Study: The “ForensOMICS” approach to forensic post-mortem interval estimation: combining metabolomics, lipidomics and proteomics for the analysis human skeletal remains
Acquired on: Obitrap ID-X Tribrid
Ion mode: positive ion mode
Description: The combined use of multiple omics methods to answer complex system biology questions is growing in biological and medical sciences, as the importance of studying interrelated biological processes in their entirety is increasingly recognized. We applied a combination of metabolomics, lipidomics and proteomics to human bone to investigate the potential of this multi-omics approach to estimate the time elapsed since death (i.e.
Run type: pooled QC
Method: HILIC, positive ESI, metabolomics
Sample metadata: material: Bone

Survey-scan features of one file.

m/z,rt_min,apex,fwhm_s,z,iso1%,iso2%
573.3581,1.87,1.4e5,4,-,-,-
229.1430,1.87,1.1e5,7,-,-,-
202.0774,1.87,9.9e4,9,-,-,-
211.1690,1.88,2.0e5,4,-,-,-
327.2315,1.88,1.4e5,7,-,-,-
521.3265,1.89,3.4e5,6,2,73,-
499.3138,1.89,2.1e5,4,-,-,-
229.1987,1.89,1.9e5,6,-,-,-
193.1584,1.89,1.5e5,8,-,-,-
595.3700,1.89,1.3e5,6,-,-,-
325.2160,1.89,1.1e5,6,-,-,-
175.1478,1.89,1.0e5,7,-,-,-
114.0910,1.89,6.3e4,2,-,-,-
460.2940,1.90,2.9e5,4,-,-,-
324.2165,1.90,2.4e5,12,-,-,-
586.4326,1.90,1.2e5,4,-,-,-
521.3843,1.91,4.2e5,7,-,-,-
892.5412,1.91,4.2e5,7,-,-,-
504.8739,1.91,4.0e5,6,-,-,-
281.2471,1.91,3.9e5,7,-,-,-
259.2095,1.91,3.3e5,4,-,-,-
424.3633,1.91,3.1e5,5,-,-,-
317.2683,1.91,3.1e5,5,-,-,-
380.3374,1.91,3.1e5,4,-,-,-
301.2157,1.91,3.0e5,10,-,-,-
314.2319,1.91,2.6e5,7,-,-,-
328.2480,1.91,2.5e5,6,-,-,-
312.2250,1.91,2.5e5,3,-,-,-
499.8732,1.91,2.5e5,6,-,-,-
981.5969,1.91,2.4e5,3,-,-,-
190.1257,1.91,2.1e5,4,-,-,-
564.4214,1.91,2.1e5,2,-,-,-
386.2543,1.91,1.8e5,2,-,-,-
639.3968,1.91,1.8e5,6,-,-,-
153.8626,1.91,1.6e5,3,-,-,-
249.1846,1.91,1.5e5,5,-,-,-
159.3659,1.91,1.0e5,4,-,-,-
148.3604,1.91,9.8e4,3,-,-,-
543.3397,1.92,4.1e5,4,2,73,-
526.8866,1.92,2.9e5,7,-,-,-
